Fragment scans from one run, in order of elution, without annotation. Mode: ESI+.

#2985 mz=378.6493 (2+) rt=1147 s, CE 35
220.200 3
309.121 10
318.202 17
346.726 3
355.620 5
360.264 3
364.635 10
369.680 100
519.240 3

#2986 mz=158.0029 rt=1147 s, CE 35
107.019 26
113.922 2
117.027 100

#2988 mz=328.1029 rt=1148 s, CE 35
130.053 53
181.031 100
199.005 3
256.958 3
310.246 3

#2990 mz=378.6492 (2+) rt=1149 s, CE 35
220.133 4
304.389 2
309.317 14
310.325 2
318.136 18
318.990 9
346.808 2
355.831 9
356.675 4
360.178 4
360.894 4
364.818 23
365.719 8
369.780 100
370.684 13
519.205 5

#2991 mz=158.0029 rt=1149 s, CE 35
107.009 28
117.038 100

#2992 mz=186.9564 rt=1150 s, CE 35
88.063 3
97.069 17
114.996 30
124.984 24
129.075 8
136.054 2
143.045 22
145.917 100
163.948 10
169.098 6

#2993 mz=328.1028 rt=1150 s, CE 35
130.069 46
181.053 100
243.008 2
309.144 2
310.076 6

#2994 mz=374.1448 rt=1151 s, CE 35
149.131 4
177.078 38
180.072 4
195.093 100
212.020 7
244.218 10
314.256 29
315.241 7
338.213 3
339.138 5
356.170 9
356.995 3
364.743 6

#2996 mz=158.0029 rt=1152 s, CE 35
77.061 6
95.034 3
97.015 42
107.030 24
114.046 2
115.018 8
116.990 100
118.081 6
128.977 5
139.065 5

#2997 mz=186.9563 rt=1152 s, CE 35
88.054 4
97.056 17
115.036 29
124.980 28
129.055 10
142.009 2
143.007 22
146.021 100
163.881 10
169.053 6

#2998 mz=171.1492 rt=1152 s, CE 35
72.094 15
89.099 100
130.157 4
143.065 2
153.168 7

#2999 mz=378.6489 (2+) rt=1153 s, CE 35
220.214 4
295.150 2
304.162 6
309.249 14
318.216 25
334.189 2
346.859 4
355.615 16
356.299 2
359.989 6
360.948 3
364.626 48
365.284 8
369.718 100
519.242 3
591.180 3
617.215 2
635.223 2

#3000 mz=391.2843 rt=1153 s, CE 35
149.108 100
167.040 24
259.708 8
279.076 28
330.277 2
373.025 4
381.657 4
382.433 2

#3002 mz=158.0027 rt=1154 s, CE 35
77.087 5
95.040 3
97.040 41
107.015 26
115.029 8
117.017 100
118.063 5
128.986 5
139.087 4

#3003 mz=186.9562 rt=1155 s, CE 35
97.016 17
115.066 31
125.011 24
128.983 8
142.896 25
145.077 3
145.964 100
163.914 10
169.065 6

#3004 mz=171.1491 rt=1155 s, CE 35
72.095 15
89.103 100
129.951 5
153.126 9

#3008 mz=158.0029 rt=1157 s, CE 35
77.110 7
81.082 2
95.050 3
96.996 44
101.102 2
107.032 29
114.149 2
115.064 8
117.001 100
118.018 5
129.033 6
139.133 6

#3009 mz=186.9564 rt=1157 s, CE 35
88.083 4
97.114 17
115.016 31
125.086 25
129.026 9
142.055 2
143.017 21
145.953 100
163.956 10
168.137 3
169.119 4

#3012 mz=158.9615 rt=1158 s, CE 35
77.044 13
96.992 100
101.030 3
107.108 4
115.048 18
117.013 15
118.038 14
128.986 9
141.152 5

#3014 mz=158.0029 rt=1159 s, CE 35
77.075 5
97.018 46
107.009 24
115.035 9
116.989 100
117.987 5
128.983 5
139.103 5
141.055 2

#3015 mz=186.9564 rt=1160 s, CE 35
88.077 4
97.008 16
115.059 30
125.006 24
129.050 10
143.107 17
145.929 100
163.936 9
169.096 4

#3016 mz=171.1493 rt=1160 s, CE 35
89.107 100
130.140 5
153.168 8

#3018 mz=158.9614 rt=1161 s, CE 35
77.070 13
97.017 100
101.004 4
107.102 4
115.007 20
116.977 15
117.985 13
129.052 9
141.025 6

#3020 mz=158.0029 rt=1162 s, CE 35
95.101 4
97.033 49
107.066 25
114.061 2
114.987 8
117.010 100
118.001 5
128.986 6
139.137 6
141.179 2

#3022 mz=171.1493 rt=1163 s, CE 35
55.072 2
59.985 3
83.014 7
94.967 3
99.139 3
109.096 5
112.919 4
127.008 3
128.995 10
130.002 54
135.161 6
141.126 6
143.072 16
150.178 9
150.954 2
153.068 100
156.173 3

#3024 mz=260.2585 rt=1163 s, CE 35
83.014 11
93.124 7
97.088 6
183.229 42
196.120 7
197.155 6
214.253 18
215.256 6
219.101 100
228.284 53
229.197 7
230.234 5
236.229 9
236.918 23
239.177 11
242.135 67
242.895 10
250.964 14

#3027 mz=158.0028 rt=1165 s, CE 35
106.998 29
117.013 100

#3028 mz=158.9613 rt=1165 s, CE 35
77.068 11
97.026 100
101.020 3
107.065 3
115.037 22
117.045 15
118.104 13
129.061 8

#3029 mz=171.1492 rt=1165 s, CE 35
95.131 2
100.033 2
111.082 16
123.127 3
125.098 19
127.118 4
130.148 47
135.169 8
141.106 5
143.103 19
147.960 10
153.134 100
160.935 5

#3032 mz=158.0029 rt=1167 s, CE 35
97.040 43
107.029 27
114.994 8
117.034 100
117.989 4
129.039 5
139.178 4
141.078 2

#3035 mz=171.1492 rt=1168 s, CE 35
71.047 3
73.075 21
101.112 12
106.959 6
111.064 13
112.977 5
114.136 3
118.085 3
125.139 19
127.065 2
130.073 49
139.031 2
141.109 8
151.168 8
153.106 100
156.156 9
161.007 4
162.009 8

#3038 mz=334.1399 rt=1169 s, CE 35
146.113 2
188.147 76
189.126 8
205.114 100
206.126 9
229.074 20
230.093 3
271.105 2
314.933 3
316.163 4
317.149 5

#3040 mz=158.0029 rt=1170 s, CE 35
107.016 27
117.018 100

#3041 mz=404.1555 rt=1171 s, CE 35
187.073 13
189.094 20
205.106 35
211.118 8
229.073 38
230.858 9
247.090 42
248.293 6
249.092 6
266.052 4
315.053 17
332.945 96
351.030 50
369.034 100
385.906 3

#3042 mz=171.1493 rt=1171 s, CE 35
107.008 3
113.108 6
120.943 2
125.047 14
127.123 4
130.115 55
150.003 12
153.158 100

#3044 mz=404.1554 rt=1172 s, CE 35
187.117 14
189.076 20
205.079 38
211.073 7
229.086 38
230.245 7
231.014 7
247.106 40
248.111 10
248.957 8
266.098 6
315.041 22
332.962 100
333.997 9
351.087 44
352.067 5
368.992 94
370.034 10

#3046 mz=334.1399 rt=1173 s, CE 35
188.096 72
205.074 100
229.059 5
230.207 16
316.137 5
317.174 4

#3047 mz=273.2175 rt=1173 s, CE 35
83.104 4
130.069 63
158.193 2
168.209 16
186.077 100
196.107 3
255.075 5

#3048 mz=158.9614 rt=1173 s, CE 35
77.110 11
97.055 100
101.077 4
107.114 3
115.046 17
117.054 15
117.992 12
129.064 9
141.162 3

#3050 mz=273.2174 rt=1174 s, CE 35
112.111 57
130.148 57
131.159 5
133.123 2
158.171 2
168.104 14
168.991 3
172.206 5
186.111 100
187.183 8
196.242 4
208.129 3
214.186 6
227.258 73
255.287 6
256.281 4

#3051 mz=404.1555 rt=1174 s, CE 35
126.984 3
145.124 3
187.130 14
189.052 21
205.083 36
211.042 8
229.155 40
230.226 3
231.083 7
247.059 46
248.156 7
249.089 5
266.034 5
314.950 20
332.938 100
351.001 51
368.996 93

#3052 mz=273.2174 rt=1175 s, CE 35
112.130 58
113.122 7
130.098 66
131.148 8
132.153 61
168.079 17
169.177 3
186.110 100
187.072 21
196.042 7
214.121 9
215.257 2
227.221 74
228.214 17
256.264 6

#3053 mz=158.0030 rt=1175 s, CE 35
107.029 29
117.045 100

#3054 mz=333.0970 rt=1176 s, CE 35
211.080 7
229.108 100
247.182 9
271.100 3
289.065 8
297.161 3
315.098 12

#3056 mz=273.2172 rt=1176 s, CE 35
87.082 2
130.154 69
133.144 4
167.998 14
172.218 2
186.122 100
187.135 10
214.151 7
255.265 3

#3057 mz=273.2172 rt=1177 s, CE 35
112.132 54
113.128 9
130.084 59
131.159 12
132.122 52
168.053 14
172.158 2
186.121 100
187.157 24
196.043 8
214.110 9
215.198 2
227.277 59

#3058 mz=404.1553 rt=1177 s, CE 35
121.066 3
145.140 3
187.171 14
189.007 19
205.128 39
211.168 7
229.096 39
231.166 6
247.074 43
248.169 7
249.094 7
266.170 4
315.017 20
332.956 100
350.951 52
368.998 94

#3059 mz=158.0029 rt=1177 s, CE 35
107.003 28
117.001 100

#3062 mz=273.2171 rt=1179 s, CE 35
130.084 62
132.154 48
133.179 4
158.009 3
168.043 13
186.047 100
187.099 11
196.083 4
214.041 11
227.193 72
228.193 13

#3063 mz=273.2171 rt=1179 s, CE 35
112.122 57
130.080 65
132.174 64
168.080 21
172.210 3
186.131 100
187.183 26
196.121 7
197.122 2
214.032 10
215.081 2
227.247 60
228.216 26

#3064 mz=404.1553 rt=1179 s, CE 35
145.123 4
187.134 16
189.041 25
205.008 43
211.166 8
229.099 40
230.860 14
247.169 43
248.174 6
249.089 6
315.074 24
332.332 17
333.025 99
350.999 59
368.433 18
369.052 100
385.708 8
394.390 4

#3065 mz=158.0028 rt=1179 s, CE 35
107.044 27
117.020 100

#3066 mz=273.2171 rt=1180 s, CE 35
112.116 65
113.089 52
114.152 24
130.074 60
131.084 55
132.116 92
133.112 49
134.141 24
168.120 16
169.066 21
186.085 59
187.152 100
188.121 60
215.210 5
216.180 12
227.282 32
228.264 84
257.316 12

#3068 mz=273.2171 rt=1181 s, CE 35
113.150 5
130.161 88
132.097 70
158.060 6
168.086 19
168.914 3
172.215 8
186.101 100
187.214 10
196.203 7
214.079 9
227.272 88
228.262 13
255.080 3
256.229 3

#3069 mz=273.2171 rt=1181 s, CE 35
112.131 64
113.098 12
130.162 70
131.110 12
132.126 68
158.021 3
168.144 17
169.080 4
172.203 6
186.088 100
187.107 30
196.123 11
214.094 10
215.003 3
227.219 71

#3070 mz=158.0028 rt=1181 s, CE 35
107.012 28
117.046 100

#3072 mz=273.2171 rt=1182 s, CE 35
114.153 19
130.074 51
132.125 84
135.141 8
168.163 12
170.206 10
186.190 52
187.224 100
188.154 76
196.170 18
197.157 33
216.218 8
227.278 37
228.240 60
239.142 6
247.131 8
257.127 67
261.226 8

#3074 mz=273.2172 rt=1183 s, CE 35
86.123 70
112.086 48
113.113 5
130.080 79
132.087 61
138.153 2
158.043 3
168.068 11
172.156 3
186.065 100
187.077 10
196.084 7
214.067 6
227.218 66
228.287 9
232.038 6
255.038 7

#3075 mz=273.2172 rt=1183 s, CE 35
112.114 65
130.074 73
131.081 16
132.166 57
158.097 2
168.010 19
169.132 5
186.102 100
187.117 27
196.123 14
214.056 9
215.213 4
227.215 57
228.192 35
256.035 3

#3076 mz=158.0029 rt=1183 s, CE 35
107.024 26
116.990 100

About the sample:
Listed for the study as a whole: Physcomitrium patens, blank sample
MS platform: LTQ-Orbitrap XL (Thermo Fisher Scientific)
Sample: strain: Gransden; treatment: 18O treatment; organism: Physcomitrium patens
Project: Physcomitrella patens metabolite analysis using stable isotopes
